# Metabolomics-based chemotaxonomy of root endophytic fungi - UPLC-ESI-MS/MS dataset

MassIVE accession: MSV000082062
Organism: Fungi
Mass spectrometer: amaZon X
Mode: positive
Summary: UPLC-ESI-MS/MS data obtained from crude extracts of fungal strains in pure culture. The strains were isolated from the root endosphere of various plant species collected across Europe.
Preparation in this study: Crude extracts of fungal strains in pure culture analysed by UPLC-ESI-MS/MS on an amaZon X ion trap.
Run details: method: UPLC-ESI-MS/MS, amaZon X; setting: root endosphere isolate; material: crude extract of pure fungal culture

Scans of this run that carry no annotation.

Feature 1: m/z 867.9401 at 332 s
mz	Intensity
722.3870	1000
720.4080	318
723.3759	279
414.3326	238
721.3952	156
415.3250	80
412.3406	78
850.4783	73
576.2965	57
851.4476	49
413.2654	36
396.3105	30
577.3466	23

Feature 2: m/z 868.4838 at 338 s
mz	Intensity
722.4276	1000
723.3547	408
414.3455	267
868.4803	119
724.3878	106
850.4582	86
415.2909	71
378.3497	68
723.5097	59
396.3230	48
576.3179	42
851.4496	36
866.3824	36
577.3252	26
379.2774	25
416.3807	24

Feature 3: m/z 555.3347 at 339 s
mz	Intensity
536.0575	1000
511.2452	766
537.2047	718
538.0034	500
539.0765	452
393.0331	289
493.0909	270
468.3246	261
521.0405	215
520.0193	215
513.2364	206
471.4073	199
533.5006	191
464.0287	187
512.2671	177
553.0923	170
449.1515	168
450.2155	166
407.2231	155
447.4248	154
518.1405	153
546.7815	152
500.5541	151
519.3388	140
442.2137	139
351.1432	138
467.1934	137
473.2669	135
525.1849	135
154.0218	129
241.0534	128
495.0135	125
353.0551	123
519.1375	122
496.2492	121
480.1166	119

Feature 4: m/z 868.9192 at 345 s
mz	Intensity
722.4257	1000
850.4589	462
723.4355	405
724.4257	395
866.4744	329
414.3309	268
851.4573	259
852.4974	89
415.3026	76
380.2793	62
378.2637	61
576.3622	59
720.3919	42
704.2725	42
863.5700	41
416.2809	38
396.3018	34
705.3857	32
865.5426	31
777.2118	24
721.3417	23
394.2972	22
412.3211	22
578.4573	21
381.2641	20
398.3716	20

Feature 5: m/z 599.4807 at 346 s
mz	Intensity
555.1901	1000
374.1060	839
581.1786	562
580.2067	341
538.1336	323
541.1895	314
459.0668	271
493.1943	266
564.9283	238
597.2042	228
582.0446	225
449.1240	224
556.2933	223
568.6604	201
578.7701	190
568.2449	188
594.6468	186
539.0224	182
583.1404	181
295.0531	179
582.4877	176
588.8687	171
430.9281	170
460.0218	166
375.0535	164
513.4908	160
499.1781	157
562.9149	155
522.0946	152
426.9977	149
523.9877	147
322.9904	143
540.0444	140
345.0217	140
562.3679	139
579.9254	138

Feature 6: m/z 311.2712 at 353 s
mz	Intensity
293.1393	1000
275.1797	267
261.1284	266
137.1206	255
155.0498	234
193.0266	231
183.0553	167
109.1133	162
207.0751	149
187.0924	144
177.1147	130
153.0618	128
294.1380	121
107.0679	107
219.0512	104
169.0526	96
243.1571	95
215.0729	91
205.0705	88
203.1088	88
225.1469	86
197.0609	69
223.0662	67
133.0891	62
159.0490	61
156.0284	61
135.1214	60
151.0629	60
105.0573	57
188.9290	52
201.0668	51
121.1309	50
163.0950	49
221.0667	45
161.0474	43
125.0752	42

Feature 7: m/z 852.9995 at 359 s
mz	Intensity
706.4166	1000
707.4568	386
398.3092	161
708.4725	91
399.3927	55
380.3137	28

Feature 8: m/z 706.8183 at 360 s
mz	Intensity
398.2906	1000
560.3757	800
561.3890	366
399.2725	87
562.3006	59
399.4907	45
400.2938	44
657.1785	42
380.3298	35
690.0243	32
366.3579	31
482.3061	29
352.2716	23
657.6177	21
562.8983	20

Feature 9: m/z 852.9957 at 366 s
mz	Intensity
706.4535	1000
707.3867	461
398.3623	258
708.3857	130
399.3078	75
380.3540	30
560.4056	29

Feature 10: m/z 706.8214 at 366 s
mz	Intensity
560.3274	1000
398.3352	486
561.3675	392
399.3281	84
380.3243	66
562.3031	50
366.2821	32

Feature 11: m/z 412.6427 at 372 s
mz	Intensity
396.2625	1000
394.2078	593
397.2433	513
393.3918	376
382.2282	362
383.0531	298
395.0970	261
142.9893	248
368.1024	206
384.2552	184
207.1719	173
263.9926	168
269.1784	166
395.3183	165
211.1426	159
283.1041	156
249.1244	135
126.1087	135
133.0992	131
225.1160	117
129.0222	115
365.0950	111
366.9897	110
155.0769	109
342.2914	107
192.8970	104
301.1244	99
377.1692	99
201.2393	97
166.1783	94
384.0164	94
251.0477	90
394.7472	89
172.9584	89
311.8981	88
185.0834	88

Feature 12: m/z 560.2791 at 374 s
mz	Intensity
398.2991	1000
399.3544	245
380.3548	237
542.2155	199
541.1417	161
543.0697	122
543.2515	92
499.0322	69
500.1447	60
540.1282	57
440.2963	57
544.3080	57
366.3002	51
367.3373	43
497.9727	40
381.3279	39
384.3255	39
523.2222	38
419.1805	36
558.1636	35
499.2661	35
525.1270	35
498.3431	34
515.0122	34
481.1248	32
530.1816	31
485.8655	31
396.2763	30
493.3624	30
400.3486	29
524.3041	29
542.8259	29
417.0344	29
496.0459	29
525.3204	29
397.3218	28

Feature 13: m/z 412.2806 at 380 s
mz	Intensity
397.2736	1000
410.2521	952
396.2612	469
267.1449	317
173.0512	201
395.2602	196
398.2643	184
394.2182	143
126.0986	135
206.1998	124
382.3011	101
368.1643	96
209.0948	85
380.2719	79
197.0793	78
393.1878	77
145.0471	77
223.1465	71
206.9832	60
340.1677	56
183.0486	56
260.2773	55
155.1767	54
377.0755	54
234.1987	52
171.1220	51
195.1586	51
268.1182	48
249.0950	46
131.0834	45
190.1140	41
225.0881	41
379.1139	38
239.1487	38
196.0878	37
150.0379	37

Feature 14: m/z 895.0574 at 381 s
mz	Intensity
706.4038	1000
834.4822	754
748.4286	593
398.3001	384
707.4300	354
734.4252	325
835.4843	237
749.4309	202
750.4366	117
764.4928	115
399.3010	114
380.3210	102
735.4280	94
381.3661	58
708.3228	56
560.3602	55
836.5316	54
875.3538	51
688.3491	48
426.3102	47
856.3457	45
878.5501	42
736.4701	39
561.3964	39
675.5222	35
689.4302	33
778.4965	32
842.3661	31
366.3660	31
802.8342	30
791.4536	28
892.5820	28
875.4923	27
852.3348	27
654.1490	26
588.4340	26

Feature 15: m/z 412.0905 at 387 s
mz	Intensity
410.2573	1000
393.1216	929
397.2802	633
367.1265	416
395.1832	366
392.1608	324
173.0309	275
396.2497	243
382.2021	240
267.1512	225
394.2404	206
377.2433	200
375.2005	200
406.2094	187
225.0893	184
349.0921	173
126.1193	155
392.8032	154
235.0656	153
379.2081	150
253.1021	143
178.1261	134
371.0670	128
352.9543	125
273.1396	122
353.1046	122
265.0731	120
260.1456	119
215.0623	113
239.0814	110
269.1493	109
402.1469	109
183.0649	105
170.9884	105
395.3488	104
199.0004	101

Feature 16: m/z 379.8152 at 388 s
mz	Intensity
333.9761	1000
361.1785	763
279.1094	678
363.1414	525
316.1612	457
228.0123	291
360.0188	265
295.1580	257
350.2353	256
336.7013	245
247.1370	242
234.0424	240
271.8852	227
334.9943	220
327.1651	213
121.1157	208
336.8734	206
349.2241	204
288.0312	191
362.2878	187
306.0380	174
246.1792	168
220.0219	165
235.0015	159
205.9906	156
199.1371	153
362.0241	152
343.2932	142
332.0781	138
238.1472	137
209.1782	135
213.8342	133
364.9282	131
270.0840	130
108.8967	123
269.1152	122

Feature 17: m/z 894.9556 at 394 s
mz	Intensity
748.4722	1000
749.4024	489
834.4498	92
750.3616	81
835.4993	39
706.3910	30
602.4053	27
586.3212	26
380.2914	26
398.3847	25
734.4420	24
750.6093	21

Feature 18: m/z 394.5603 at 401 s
mz	Intensity
267.1670	1000
173.0343	825
376.2725	470
378.2560	464
379.2299	425
145.0506	357
351.1877	331
237.0957	323
152.0846	292
375.1673	291
197.1234	287
206.1111	275
311.1985	260
364.2296	238
154.9538	223
126.0916	222
235.1253	222
156.2004	221
281.1494	209
174.0643	208
350.1007	201
199.1014	187
211.0449	177
159.0818	174
193.1053	154
223.2136	148
265.0536	148
239.0908	144
349.0532	144
218.1007	136
380.0883	135
183.1376	134
160.0533	132
200.8970	129
142.0446	128
323.1467	127

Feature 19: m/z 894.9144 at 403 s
mz	Intensity
748.4324	1000
749.3994	373
834.4581	140
750.4648	128
398.3228	93
706.4124	84
734.4261	78
874.1370	58
586.4398	54
380.3058	54
856.0316	49
875.3739	43
832.1952	43
874.3412	43
876.2272	41
831.2442	38
829.1303	37
839.3879	37
800.5446	36
856.8975	35
747.3980	31
859.2021	29
602.3062	28
707.4343	28
835.5673	28
614.8948	27
735.4690	26
711.0465	25
849.0519	25
877.3504	25
672.3466	25
858.1906	25
874.9467	24
688.4260	24
722.1474	24
830.2574	23

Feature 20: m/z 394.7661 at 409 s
mz	Intensity
231.1300	1000
381.2268	578
175.1126	413
375.1778	351
380.3336	295
232.1724	252
381.4449	249
249.1558	233
352.2029	186
324.2452	169
335.0770	167
332.0665	166
378.1989	164
251.0821	153
377.1231	151
173.0472	143
349.1213	135
203.0947	135
145.0697	127
376.0542	114
329.0367	111
241.1097	111
366.2658	108
147.1389	104
206.1591	103
195.0431	99
149.0601	96
392.2242	96
332.3142	93
126.0854	88
174.0221	87
343.6786	84
268.1780	84
133.1352	83
209.1070	79
309.1886	77

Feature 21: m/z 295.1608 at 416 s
mz	Intensity
277.1339	1000
208.0568	386
193.0461	185
137.0675	165
109.1114	164
189.1076	157
155.0411	155
207.0784	133
175.0585	130
203.0860	124
147.0380	113
217.1100	94
161.1029	89
169.0473	69
221.1674	63
278.1562	55
133.1670	47
209.0330	46
165.1101	43
205.0493	41
177.1009	39
119.0857	39
135.1451	36
107.1188	36
190.9955	35
199.0565	32
121.1206	31
151.0670	28
139.0716	27
182.9949	27
153.0578	26
123.1062	24
125.0257	23
245.1055	20

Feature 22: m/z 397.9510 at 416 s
mz	Intensity
396.2672	1000
380.1378	460
382.2716	343
379.2148	336
295.1771	300
327.2704	287
383.2596	271
374.6892	270
252.0741	241
133.0525	208
381.2795	205
142.0477	199
169.0627	184
254.1271	181
343.0547	176
353.0184	172
184.0531	171
362.3033	170
253.0587	164
211.2044	162
338.2524	159
195.0841	151
191.0213	149
247.1066	149
361.1195	147
369.3997	146
197.0235	144
143.0506	141
170.9922	137
302.1467	136
157.0005	135
281.7094	133
182.0613	133
175.0450	129
207.1154	127
241.1156	125

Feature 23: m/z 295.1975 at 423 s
mz	Intensity
193.0312	1000
155.0419	705
109.1085	669
277.1528	616
137.0814	360
263.1082	323
125.0791	226
153.0717	194
208.0471	182
207.0776	182
175.0717	136
189.0851	124
165.0671	111
147.0721	104
221.0751	102
161.1049	97
123.1331	89
209.0769	85
217.0114	80
167.0557	76
119.1390	64
194.0209	61
195.0196	50
203.0682	48
135.0394	46
150.0047	40
278.0819	39
179.0243	36
225.0370	35
276.1075	35
190.1134	35
192.0103	34
113.1499	34
181.1148	33
133.0831	33
110.1328	31

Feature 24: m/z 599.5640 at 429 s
mz	Intensity
581.1921	1000
541.2115	845
582.1127	617
580.2280	507
555.2382	505
449.1574	393
583.1812	374
562.2258	334
437.0960	306
553.1067	298
524.2252	293
513.2036	278
552.0695	276
495.1401	256
437.3254	243
389.1416	236
454.2405	236
467.2836	233
309.0775	229
493.1090	216
582.3507	214
539.2374	212
405.1743	212
579.9215	210
531.5531	191
446.8044	188
356.1158	186
415.2717	185
424.1985	184
190.0012	183
532.2720	181
423.1955	180
583.4164	179
453.1285	177
521.2068	177
565.1786	176

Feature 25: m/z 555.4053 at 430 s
mz	Intensity
537.1789	1000
536.2212	520
538.2307	463
524.2905	396
495.2638	260
539.2714	226
405.2395	201
494.1510	175
518.2312	175
512.1132	166
493.0641	164
394.0809	140
497.1768	137
513.1824	135
519.1957	119
512.4542	111
453.0826	111
478.0928	108
545.0961	107
520.2251	103
448.8441	102
508.1440	100
510.0312	92
511.1186	91
249.0042	86
387.2257	85
257.1547	81
523.9831	81
297.1470	80
544.1791	79
237.1185	78
482.0915	74
506.1765	74
235.0645	74
384.2229	73
393.0534	72

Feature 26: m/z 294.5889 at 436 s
mz	Intensity
209.0756	1000
183.0484	149
210.0546	144
155.0423	131
193.0317	96
137.0710	85
109.1222	81
261.0582	80
277.1593	64
275.1090	64
208.1265	63
125.0834	59
151.0043	44
207.1087	42
189.0973	40
121.1159	38
229.0395	33
159.0981	29
263.1205	28
179.1790	27
167.0213	26
177.1256	26
175.1054	25
163.1811	24
219.0902	24
205.1690	23
225.1007	23
153.0154	22
161.1088	22
145.1257	21

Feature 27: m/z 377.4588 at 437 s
mz	Intensity
313.0520	1000
359.1964	965
360.1840	287
315.0050	285
333.1707	223
329.1576	187
314.1296	184
279.1672	135
350.1235	122
342.2521	120
359.8033	108
208.9558	80
348.6781	77
269.0843	73
265.0662	70
280.1934	64
225.1157	52
358.1929	52
221.0544	48
284.1469	45
345.2406	44
335.1156	42
185.0530	42
327.0847	41
317.9595	40
177.0219	40
262.2092	37
346.1784	35
330.0695	34
195.0977	34
121.0846	32
311.0712	32
195.9889	32
276.9629	31
361.0528	30
351.0841	30

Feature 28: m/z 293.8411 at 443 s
mz	Intensity
217.0828	1000
209.1317	803
183.0488	324
275.1089	226
189.1230	190
261.0569	187
151.0576	167
137.0829	146
177.1266	122
193.0602	120
155.0589	94
208.0613	89
125.0599	87
168.9555	87
274.1219	86
205.0417	84
249.2216	80
215.0806	75
221.0914	74
207.0798	73
187.1101	72
219.0358	71
210.0880	70
141.0470	70
107.0840	67
218.0821	62
161.0811	59
197.0961	55
159.0614	55
121.1026	53
243.1017	52
175.1027	48
206.0207	47
169.1784	42
163.1311	42
203.0504	42

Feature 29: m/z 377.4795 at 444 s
mz	Intensity
313.0913	1000
359.1541	224
307.1462	182
315.1039	171
358.1357	130
314.0652	97
360.2149	93
293.0919	85
279.1813	73
349.2119	64
239.1192	63
209.0789	63
340.1682	60
359.3499	60
333.1276	59
251.1158	57
317.1016	55
187.1223	54
195.0456	51
215.1381	49
214.1164	47
312.1480	47
211.1399	46
189.1343	44
323.1469	42
305.2717	41
283.1224	41
161.0758	40
321.2067	40
265.1883	37
223.0639	35
282.1730	33
277.1064	33
350.2216	32
342.3923	32
109.0530	31

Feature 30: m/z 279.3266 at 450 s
mz	Intensity
261.1535	1000
264.0009	971
259.1345	823
194.9867	515
243.3087	472
135.1377	343
182.0812	328
204.1780	323
189.0681	315
151.0197	295
175.1980	284
233.1678	284
234.0728	282
222.0843	271
157.0673	256
259.9685	250
161.1264	234
260.2357	225
230.9611	217
158.0844	204
187.2093	197
193.1158	178
185.0860	169
235.1432	160
255.0850	157
167.0524	148
149.1010	146
203.2088	141
241.2713	124
188.0217	123
223.1770	116
108.0522	110

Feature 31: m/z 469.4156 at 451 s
mz	Intensity
451.1794	1000
453.1983	484
435.2101	405
452.2423	341
450.2904	334
297.1486	323
433.1522	323
315.0825	274
434.2010	261
451.3170	162
277.1556	139
405.2502	124
399.1866	121
189.0005	112
425.1810	110
389.2267	106
280.9921	101
395.2259	101
407.1919	100
417.2354	99
279.0900	99
432.2697	99
281.2150	93
299.1584	85
309.0741	83
424.2658	83
261.0923	83
255.1517	81
260.2400	77
416.2804	77
259.1062	74
314.2170	74
263.1506	72
271.1378	72
253.1389	72
381.1498	71

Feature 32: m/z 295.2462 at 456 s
mz	Intensity
277.1617	1000
265.1391	268
207.0780	183
278.1903	94
209.0788	77
264.1094	41
275.1011	29
264.3256	25

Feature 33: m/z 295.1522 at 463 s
mz	Intensity
208.0882	1000
275.1140	280
207.0988	237
169.0900	198
209.0910	176
221.0755	174
277.1605	167
168.0833	116
223.1301	107
189.0842	92
183.0403	78
265.1069	78
224.0789	76
167.0436	70
243.0952	60
193.0768	59
233.1350	58
107.0546	57
225.0996	57
139.0917	53
147.1271	52
181.0931	50
257.1169	50
276.2335	48
153.1221	45
149.1075	41
125.1081	38
179.1572	37
205.0036	36
123.0569	34
137.1260	32
219.1142	31
222.1111	30
165.1039	29
235.0589	27
263.0966	27

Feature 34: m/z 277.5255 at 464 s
mz	Intensity
207.0594	1000
208.1473	187
139.0051	110
258.2089	96
179.0721	61
188.8971	57
259.1841	55
147.0351	49
235.0620	48
153.0696	48
140.0218	44
162.9581	39
269.0220	36
262.0841	35
165.1674	32
231.1203	30
149.0530	30
175.0557	30
191.1469	30
208.9354	26
107.0293	26
148.1804	25
267.8344	24

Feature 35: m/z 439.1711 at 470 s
mz	Intensity
419.2330	1000
421.2422	903
283.1290	482
401.1945	265
403.2300	234
420.1635	228
281.1222	179
422.2578	165
267.1505	163
393.2283	130
265.0859	123
279.1635	122
339.1739	116
285.2083	112
321.1450	105
284.1417	102
349.1425	93
297.1639	88
309.1453	86
282.1583	79
391.2087	75
301.1717	74
239.0792	73
247.1401	71
375.2103	71
409.2365	69
335.1252	69
266.1170	67
225.2082	66
263.1251	65
223.1231	64
299.0955	64
277.1636	62
363.1769	60
215.0533	56
268.1605	55

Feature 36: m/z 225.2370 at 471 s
mz	Intensity
212.9593	1000
206.0900	813
177.0315	610
113.0531	517
200.2461	469
205.8379	358

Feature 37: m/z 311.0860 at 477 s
mz	Intensity
184.0623	1000
183.0530	408
191.0289	354
251.1172	245
267.1461	232
185.0569	196
152.9904	114
249.1825	109
125.0863	108
237.0436	106
193.0473	92
169.0149	86
233.1152	80
223.0771	79
205.0349	76
268.1189	73
261.1255	70
291.1152	61
209.0283	56
121.1208	55
180.9738	49
163.0740	47
164.9604	44
219.0384	44
197.0816	44
167.0856	42
293.1765	41
139.0332	41
207.0460	39
155.0689	37
215.1648	35
177.1357	34
235.0389	33
243.0752	31
269.1325	30
179.1065	30

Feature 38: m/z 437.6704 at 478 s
mz	Intensity
419.2336	1000
401.2100	361
265.0928	268
420.2007	230
263.1257	209
421.2367	191
403.1983	140
281.1039	120
283.1346	117
418.2309	96
391.2271	81
291.0930	79
402.2406	71
264.0983	67
247.1310	66
373.1844	64
383.2816	63
285.1219	62
266.0816	62
231.1696	61
267.1774	57
284.1429	55
237.1045	52
209.1452	51
249.1696	50
207.1541	39
213.1279	37
337.1807	37
292.1158	35
279.0756	35
289.1860	35
303.1650	31
282.0245	30
343.1556	30
377.2176	30
193.0900	29

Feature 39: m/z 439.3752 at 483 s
mz	Intensity
285.1266	1000
267.1283	463
421.2463	340
284.1568	297
265.1224	194
283.1152	179
286.1198	169
268.1002	113
403.2714	92
422.2391	84
293.1608	63
155.0862	52
263.1876	35
385.2379	34
266.1606	27
241.0883	26
393.2085	26
287.1787	25
253.1796	23
375.3266	22
213.1353	21
209.0970	21

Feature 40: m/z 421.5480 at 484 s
mz	Intensity
403.2195	1000
249.1571	375
404.2237	340
265.1072	336
223.0860	223
267.1066	186
247.0650	156
355.1501	115
385.2386	108
337.1429	93
266.0987	79
405.1986	76
386.2304	67
291.1128	64
195.1019	63
402.2134	55
375.2579	52
250.0947	51
356.2120	48
224.1002	42
347.2036	41
268.1493	41
239.0322	39
193.0845	39
248.0432	37
221.0909	37
269.1619	36
237.1332	36
251.0581	36
259.1299	33
225.0695	32
279.0508	32
283.1857	31
333.2198	31
263.1599	29
309.1250	26
